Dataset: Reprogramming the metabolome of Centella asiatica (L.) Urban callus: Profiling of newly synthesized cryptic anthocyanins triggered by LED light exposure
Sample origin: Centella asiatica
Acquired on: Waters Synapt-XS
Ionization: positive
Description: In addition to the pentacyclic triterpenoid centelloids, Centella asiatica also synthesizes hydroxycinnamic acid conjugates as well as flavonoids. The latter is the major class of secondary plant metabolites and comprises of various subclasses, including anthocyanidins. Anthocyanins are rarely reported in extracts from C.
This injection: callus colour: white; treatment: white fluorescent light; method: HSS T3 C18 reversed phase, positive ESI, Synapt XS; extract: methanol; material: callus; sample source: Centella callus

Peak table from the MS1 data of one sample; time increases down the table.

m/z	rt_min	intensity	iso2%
766.235	10.46	2.4e2	-
536.149	10.46	2.4e2	-
660.279	10.46	6.2e2	-
351.134	10.46	5.1e2	-
548.151	10.46	3.0e2	-
505.659	10.46	2.3e2	-
354.318	10.47	2.6e2	-
473.215	10.47	3.4e2	-
193.101	10.47	2.7e2	-
518.182	10.48	3.2e2	-
171.163	10.48	3.1e2	-
765.258	10.48	2.8e2	-
518.165	10.48	2.5e2	-
783.198	10.49	7.7e2	-
444.128	10.49	6.3e2	-
204.082	10.49	3.3e2	-
186.070	10.49	5.2e2	-
523.273	10.49	2.3e2	-
419.071	10.49	3.6e2	-
442.169	10.50	7.0e2	-
837.277	10.50	5.2e2	-
339.151	10.50	3.2e2	-
470.167	10.50	2.4e2	-
426.169	10.51	2.9e2	-
534.343	10.51	2.4e2	-
354.310	10.51	3.1e2	-
200.009	10.51	2.9e2	-
187.140	10.51	2.3e2	-
573.131	10.52	6.9e2	-
358.064	10.53	3.2e2	67
426.233	10.53	3.2e2	-
337.112	10.53	2.3e2	-
337.120	10.54	2.9e2	-
200.003	10.54	2.6e2	-
736.220	10.54	3.2e2	-
642.263	10.54	2.3e2	-
289.177	10.54	7.6e2	-
247.186	10.54	4.1e2	-
736.193	10.54	2.8e2	-
426.245	10.55	2.5e2	-
765.255	10.55	2.3e2	-
181.062	10.56	2.4e2	-
351.193	10.56	6.9e2	-
603.186	10.56	3.6e2	-
534.326	10.56	6.4e2	-
533.253	10.56	4.0e2	-
371.177	10.56	3.6e2	-
736.210	10.56	2.8e2	-
661.220	10.56	2.7e2	-
200.006	10.57	2.7e2	-
371.183	10.57	2.4e2	-
533.244	10.57	4.3e2	-
688.345	10.57	3.2e2	-
354.314	10.57	2.6e2	-
548.666	10.57	2.5e2	-
619.189	10.57	2.3e2	-
688.327	10.58	3.4e2	-
348.177	10.58	3.2e2	-
702.294	10.58	2.8e2	-
618.169	10.58	5.2e2	-
505.161	10.58	3.3e2	-
417.203	10.58	2.4e2	-
171.163	10.59	2.6e2	-
548.159	10.59	4.9e2	-
618.193	10.59	4.7e2	-
505.284	10.59	3.4e2	-
435.123	10.59	3.1e2	-
247.184	10.60	4.1e2	-
661.233	10.60	3.8e2	-
523.273	10.60	2.9e2	-
505.275	10.60	2.9e2	-
649.261	10.60	2.6e2	-
545.271	10.60	2.3e2	-
643.213	10.60	7.7e2	15
804.262	10.60	6.1e2	-
475.226	10.60	3.0e2	-
280.119	10.60	2.8e2	-
548.661	10.60	2.7e2	-
556.319	10.61	7.2e2	-
595.191	10.61	4.4e2	-
805.242	10.61	2.4e2	-
702.278	10.62	2.3e2	-
693.254	10.62	3.0e2	-
290.110	10.63	5.6e2	-
348.302	10.63	5.3e2	-
375.132	10.63	4.9e2	-
479.139	10.63	4.6e2	-
497.154	10.63	3.5e2	-
301.157	10.63	2.4e2	-
585.172	10.63	6.1e2	-
249.080	10.63	5.7e2	-
398.257	10.63	2.8e2	-
443.241	10.63	2.5e2	-
535.145	10.64	4.3e2	-
424.128	10.64	3.6e2	-
229.094	10.64	2.7e2	-
600.311	10.64	4.2e2	-
650.200	10.64	3.7e2	-
301.151	10.64	2.7e2	-
586.170	10.64	2.6e2	-
605.262	10.64	4.4e2	-
650.219	10.64	2.7e2	-
355.131	10.65	5.1e2	-
520.371	10.65	3.9e2	-
575.148	10.65	2.8e2	-
360.169	10.66	2.8e2	-
388.190	10.67	4.5e2	-
502.163	10.67	3.7e2	-
319.101	10.67	3.2e2	-
536.159	10.67	2.7e2	-
1055.341	10.67	2.4e2	31
1050.374	10.67	2.4e2	-
337.119	10.67	6.3e2	-
1033.353	10.67	6.0e2	21
768.323	10.67	2.4e2	-
679.227	10.67	3.8e2	-
539.160	10.67	3.8e2	-
502.186	10.67	2.6e2	-
1055.318	10.67	2.5e2	-
1033.338	10.68	5.8e2	22
164.059	10.68	3.1e2	-
679.216	10.68	4.4e2	-
521.172	10.69	3.0e2	-
1119.359	10.70	4.0e2	-
655.216	10.70	3.0e2	-
247.187	10.70	3.7e2	-
655.226	10.70	3.2e2	-
625.188	10.71	6.3e2	-
181.064	10.71	2.9e2	-
187.142	10.71	2.4e2	-
441.144	10.71	6.1e2	-
635.250	10.72	4.9e2	-
1205.324	10.72	3.7e2	-
273.181	10.72	3.4e2	-
692.258	10.72	3.2e2	-
506.790	10.72	2.5e2	-
387.172	10.72	2.5e2	-
669.293	10.73	7.0e2	-
1205.348	10.73	5.0e2	-
1205.382	10.73	4.7e2	-
251.145	10.73	2.5e2	-
174.142	10.73	2.4e2	-
620.208	10.73	4.5e2	-
387.257	10.73	3.0e2	-
407.223	10.73	2.7e2	-
424.255	10.73	2.5e2	-
387.167	10.73	2.4e2	-
683.271	10.74	2.8e2	-
429.214	10.74	2.5e2	-
535.157	10.75	4.3e2	-
569.867	10.76	2.9e2	-
509.208	10.77	2.9e2	-
280.121	10.77	2.5e2	-
342.138	10.77	4.2e2	-
569.368	10.77	3.4e2	-
171.162	10.77	2.9e2	-
401.180	10.77	2.6e2	-
200.002	10.77	2.3e2	-
573.199	10.78	4.0e2	-
464.324	10.78	3.2e2	-
555.147	10.78	2.4e2	-
604.171	10.78	2.3e2	-
449.146	10.78	7.9e2	-
555.167	10.78	2.3e2	-
502.273	10.78	3.4e2	-
573.218	10.78	3.0e2	-
354.203	10.79	2.9e2	-
401.193	10.79	2.3e2	-
359.161	10.79	3.2e2	-
289.175	10.80	2.3e2	-
737.237	10.80	2.5e2	-
548.160	10.80	6.7e2	-
500.166	10.80	3.4e2	-
505.153	10.80	2.9e2	-
224.146	10.81	3.8e2	-
200.005	10.81	3.7e2	-
194.133	10.81	2.4e2	-
371.234	10.81	3.2e2	-
1039.290	10.82	2.5e2	-
181.100	10.82	7.5e2	-
429.174	10.82	3.8e2	-
605.261	10.82	2.9e2	-
600.310	10.82	3.7e2	-
451.156	10.82	3.0e2	-
224.149	10.82	2.9e2	-
423.129	10.83	3.3e2	-
451.167	10.83	2.6e2	-
605.282	10.83	2.3e2	-
508.210	10.83	5.4e2	-
539.326	10.83	3.7e2	-
549.161	10.83	2.3e2	-
535.149	10.83	4.3e2	-
539.319	10.83	3.3e2	-
171.163	10.84	3.0e2	-
693.245	10.85	3.3e2	-
693.265	10.85	2.7e2	-
654.288	10.85	6.7e2	-
551.148	10.85	5.0e2	18
341.168	10.85	2.8e2	-
340.249	10.85	6.4e2	-
